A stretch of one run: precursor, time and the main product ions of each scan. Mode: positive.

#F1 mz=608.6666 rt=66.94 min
590.7362;100|591.7186;36|552.4596;19|562.7175;7|323.3642;6
573.7292;6|589.8105;5|296.3447;4

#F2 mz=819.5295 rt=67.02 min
463.4573;100|445.5042;54|321.9898;18|801.9360;14|802.6667;13
800.9314;5|634.7333;3|184.0302;2

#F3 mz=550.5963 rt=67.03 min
296.3306;100|294.3151;92|532.5813;76|300.3256;28|270.3150;18
284.2946;14|298.3099;13|95.0857;5

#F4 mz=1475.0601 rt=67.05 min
872.6656;100|900.6971;87|899.6780;81|871.5785;81|854.5599;63
882.5874;56|853.6151;54|881.5782;49|575.6224;18|603.7542;14
873.6642;12|746.6395;11|1192.8528;10|604.6849;10|576.5942;9
901.6045;8|1220.9561;7|855.5529;7|1457.3881;6|599.4573;5
1440.6748;5|745.5545;4|717.7816;4|898.6085;4|849.6464;4
870.2549;4|718.6971;3|883.6532;3

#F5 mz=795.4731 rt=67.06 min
421.4120;100|777.8152;35|739.6731;26|339.9594;18|778.5227;18
776.9454;14|736.6278;14|735.6056;7|738.7556;5|654.6143;4
752.7311;4|402.7619;3|737.6902;3|669.5526;3|538.5906;3
764.0857;3|319.3985;2|307.1796;2|626.7766;2|671.7560;2
749.9266;2

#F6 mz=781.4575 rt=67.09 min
407.4342;100|389.4409;48|763.9325;20|764.6733;18|339.9943;14
762.9684;9|721.6283;7|746.4906;6|722.6027;5|725.6947;4
390.3897;3|391.4449;3|657.8342;3|656.8036;3|424.3832;2

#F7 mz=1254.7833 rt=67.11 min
1081.8557;100|691.5525;97|561.4225;96|665.5037;90|925.7271;86
325.1129;86|769.5679;85|533.4100;84|1003.6489;83|429.3296;73
457.2580;70|587.3795;54|483.4138;51|379.1683;45|353.2376;44
1237.2267;42|339.2499;40|873.4905;37|469.4419;33|717.5764;33
741.7751;31|351.2225;30|1195.1948;30|637.4359;29|1236.2968;27
795.6362;27|559.4592;26|1215.8444;23

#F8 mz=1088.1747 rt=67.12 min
524.6429;100|564.6658;36|476.3379;16|1070.0107;14|490.4233;7
477.4848;6|1028.0217;5|525.5811;5|550.6670;5|532.4932;5
1058.0691;5|448.2991;5|1059.1416;3|1031.9453;3|506.7120;3
1042.1521;3|967.7380;3|1052.1599;3|1071.1014;3|995.2841;3
1029.7826;3|1011.4541;3|504.4381;3|478.5338;3|503.4971;3
1001.7817;3|501.4368;2|1012.4244;2

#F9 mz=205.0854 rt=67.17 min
149.0945;100|187.1693;48|163.8385;20|135.1314;17|177.1135;15
123.1070;15|188.1375;8|107.1368;7|145.9650;7|95.0405;6
121.0732;6|145.1181;5|99.1086;4|113.1023;3|128.1237;3

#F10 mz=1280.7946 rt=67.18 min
1263.1708;100|1262.3109;80|1221.3323;77|1130.9672;43|652.6146;43
1162.8446;32|621.4366;31|1026.3810;29|1192.2032;29|1219.4668;28
629.6855;27|325.3166;27|1235.1774;27|1028.6995;27|1245.2190;25
924.9406;20|1207.4939;19|811.8621;19|1264.4060;19|351.3618;17
715.7066;16|1230.2096;16|1035.3331;16|1093.3065;15|1029.9679;15
533.3934;14|959.2345;14|590.0405;14

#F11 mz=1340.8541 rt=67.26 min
1282.3126;100|1324.4381;99|1280.4220;46|1300.2006;35|1313.9966;34
596.7074;28|1281.5057;28|1293.1743;27|857.5371;25|1150.3303;25
1095.3374;24|1240.7841;22|1205.1332;22|1040.0044;21|501.6915;21
1244.6234;21|753.8679;20|702.6667;20|1114.1541;19|1301.4292;18
1060.9421;18|817.8151;18|1323.1250;17|1012.0669;17|1251.2002;17
661.7476;17|805.5289;16|1048.3551;15

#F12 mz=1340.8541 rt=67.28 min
1323.2787;100|1281.3273;73|1322.4076;68|1324.4164;35|922.9536;33
1200.3092;32|730.5943;27|780.7054;25|1230.1091;24|1057.8816;22
687.7961;21|1295.1907;21|738.5558;20|1297.3308;20|754.6544;20
577.9378;18|978.9619;18|1305.1838;17|829.6548;16|976.1500;16
878.7050;16|870.8025;15|1026.0780;14|1278.0258;14|655.8195;14
1311.2061;13|1070.3085;13|711.7054;13

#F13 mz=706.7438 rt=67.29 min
688.7220;100|706.7457;86|689.7230;60|184.0410;22|648.8712;18
580.4636;14|646.7045;10|671.7936;7|663.5575;6|670.7168;5
674.9321;5|579.5522;4|647.7446;4|690.6162;4|650.7964;4
660.8073;4|622.5878;3|649.9072;3|565.7537;3|609.6718;3
662.0568;3|581.4661;3|590.8810;3|678.8752;3|665.8013;2
454.5010;2|677.9863;2|587.6421;2

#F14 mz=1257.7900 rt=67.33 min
1239.2153;100|1197.5680;65|1084.8182;44|1240.3860;40|654.4865;38
1006.6993;38|1198.3856;38|1005.6018;32|798.5408;32|655.5721;30
588.3976;30|667.4875;30|1083.8881;29|430.3237;29|692.3881;27
653.3761;23|534.4156;21|325.1810;21|957.8347;20|327.2484;20
587.5209;19|647.4377;19|719.4586;18|1184.2458;18|1068.0699;17
1144.0807;17|699.6377;17|458.3586;17

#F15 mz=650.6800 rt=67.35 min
632.7697;100|633.7431;18|351.3841;8|310.3465;8|338.4030;5
328.3195;5|566.7915;5|604.8066;5|356.3934;4|366.4188;4
326.3702;4|590.7662;4|621.8663;3|614.7495;3|282.3407;3
608.8254;3|622.9276;2|615.6857;2|367.4039;2|592.7615;2
394.4809;2

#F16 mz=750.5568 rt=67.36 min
732.8010;100|707.5557;80|733.7545;64|479.5242;40|507.4615;34
731.9276;32|690.7777;18|451.3908;16|535.6469;16|390.3477;16
465.3271;15|493.4861;15|626.6586;14|575.5038;13|714.6865;13
603.5845;10|715.6553;9|533.5698;9|609.6063;9|691.8191;9
549.5623;8|453.2956;8|184.1754;8|412.3858;8|687.7607;8
534.7430;8|522.6682;7|521.5981;7

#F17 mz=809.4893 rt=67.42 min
435.4526;100|417.4768;53|792.5649;18|340.0001;17|750.6925;14
791.6836;12|527.6636;5|526.6453;4|749.9377;4|264.2400;4
753.7427;4

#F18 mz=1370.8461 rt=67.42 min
1354.2896;100|757.4495;91|1314.8629;65|1325.1403;58|1286.8181;52
1298.5120;42|1313.6725;41|531.8380;39|534.5867;37|1132.0590;36
1326.0408;35|1079.8850;32|1284.2874;30|781.7059;28|521.7067;28
795.8883;27|761.5444;27|1309.8414;25|691.1655;25|574.4178;24
570.7267;22|522.5796;22|1185.6578;22|444.5150;21|337.7977;21
850.7336;21|976.8823;20|1296.3215;20

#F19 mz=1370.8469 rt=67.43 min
1285.8236;100|429.4654;60|1311.4338;46|1182.3250;29|1353.3920;29
768.8676;26|959.1091;24|1085.4037;24|1110.5706;23|325.2409;23
824.8484;23|743.8420;21|810.5010;21|1077.3258;20|796.5757;19
745.4608;19|1155.5597;19|792.3917;19|1180.4254;17|1224.0542;17
1282.2340;16|484.6511;14|718.6425;14|1104.7395;14|731.6879;14
1146.4980;13|1035.9062;13|1352.1008;12

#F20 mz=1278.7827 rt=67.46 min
1261.3977;100|1262.3259;69|1220.3925;36|1164.3967;26|1192.4163;25
1167.0986;21|573.5194;19|1166.2410;18|1248.3004;18|788.7452;18
675.5868;17|783.1169;17|1201.3446;16|674.5337;16|677.5404;15
1079.1691;15|666.5343;14|940.0275;14|1219.4453;14|1150.1437;14
903.5529;14|1246.1664;14|950.3604;13|574.6957;12|830.0029;12
910.1794;12|1237.2887;12|997.7723;12

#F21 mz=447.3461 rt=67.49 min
289.0895;100|141.0793;69|307.1985;35|99.0878;16|85.0670;16
149.0176;7|289.8017;3|429.3840;2|431.2298;2|83.0446;2

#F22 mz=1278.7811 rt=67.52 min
1261.2404;100|1262.1528;49|674.4766;42|1219.3422;36|1194.0404;32
1260.4546;27|1221.3646;24|1234.2163;23|1210.3311;20|702.5338;18
1081.7379;17|667.8411;17|666.4972;17|676.5510;17|1080.0981;16
781.7263;16|429.2673;15|1109.0702;14|965.0154;14|534.4441;14
686.6425;14|1100.6672;14|660.6958;14|1243.3097;14|1222.9176;13
353.4228;13|1106.3229;13|774.7333;13

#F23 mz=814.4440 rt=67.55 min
184.0695;100|795.9038;40|796.9807;37|392.3669;20|629.7197;11
185.0517;8|756.9923;7|797.9144;7|754.8665;6|755.8602;5
364.3672;5|451.5152;5|519.5879;5|545.6596;5|769.7205;5
517.4784;4|607.7240;4|782.9155;4|730.8917;4|778.4404;4
782.1017;4|686.7672;4|716.8323;4|543.6588;3|768.9230;3
614.6836;3|768.0948;3|737.7826;3

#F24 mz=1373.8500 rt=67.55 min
771.6497;100|1070.6682;86|1356.6571;82|1300.3000;66|1297.9967;65
1355.9099;65|1276.4547;61|734.8613;60|1330.4971;60|1257.9060;54
935.4772;48|1311.5767;48|1127.9385;46|1357.3541;44|950.1365;44
968.8223;42|1155.7811;41|713.2126;41|953.2538;38|760.7782;38
1066.9152;36|1326.0114;36|1252.3848;36|814.0931;35|654.0341;34
1339.5845;32|911.1130;32|1073.6919;31

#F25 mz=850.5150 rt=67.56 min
791.7200;100|832.8545;83|576.5309;51|832.0017;47|833.8307;28
702.8540;19|790.8107;16|577.5748;16|816.9685;15|794.8179;14
593.5090;13|763.7557;12|815.8717;11|728.7863;11|552.7660;11
765.7566;10|678.7119;9|551.7972;9|793.7755;9|575.3002;9
622.6603;9|620.7441;8|583.3623;8|415.4348;8|814.9987;7
372.1919;7|610.7318;7|632.6479;7

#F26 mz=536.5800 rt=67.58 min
519.0565;100|503.1602;29|281.0935;17|519.8770;9|270.2753;5

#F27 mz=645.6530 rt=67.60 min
627.7128;100|463.5115;12|519.5784;11|379.4085;11|477.5111;11
561.6575;11|421.4328;11|609.7197;10|435.4902;10|505.5460;10
491.5503;9|628.5386;9|533.5873;8|393.4015;8|365.3849;8
351.3590;8|575.6473;7|543.6619;7|587.6666;6|309.3123;6
547.7086;6|589.7015;6|323.3494;5|295.3043;5|585.6852;5
529.7051;5|337.3683;5|281.2169;4

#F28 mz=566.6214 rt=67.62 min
300.3375;100|549.6761;85|548.7780;48|370.4092;29|282.3040;25
267.2880;17|298.3340;14|520.6420;11|309.3764;11|310.3566;10
547.7186;6|356.3897;5|328.3441;5|536.6551;5|299.3327;4
301.2409;4|272.3050;3|327.3271;3|506.4262;3|153.0994;3
296.3207;2|139.1188;2|125.0374;2|283.3004;2

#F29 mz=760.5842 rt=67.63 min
184.0588;100|742.8508;14|741.9572;9|743.7706;6|184.8290;4
505.2760;2|700.7830;2|281.1393;2|504.3647;2

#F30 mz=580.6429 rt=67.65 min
562.7642;100|563.7320;79|285.3362;28|561.8378;14|314.3753;12
548.7424;11|342.4103;11|519.6828;10|534.7728;10|257.2986;10
340.4193;10|329.2693;9|520.6908;8|256.2736;8|325.3860;8
282.3283;8

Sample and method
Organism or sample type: Homo sapiens
Acquired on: LTQ Orbitrap Velos
Study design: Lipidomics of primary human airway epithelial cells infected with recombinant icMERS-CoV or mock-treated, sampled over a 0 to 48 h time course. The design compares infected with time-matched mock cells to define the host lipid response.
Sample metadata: time: 48 h; extract: MPLEx chloroform/methanol, lipid phase; treatment: mock infection; material: primary human airway epithelial cells; method: lipidomics, positive mode, LC-MS/MS, LTQ Orbitrap Velos
Data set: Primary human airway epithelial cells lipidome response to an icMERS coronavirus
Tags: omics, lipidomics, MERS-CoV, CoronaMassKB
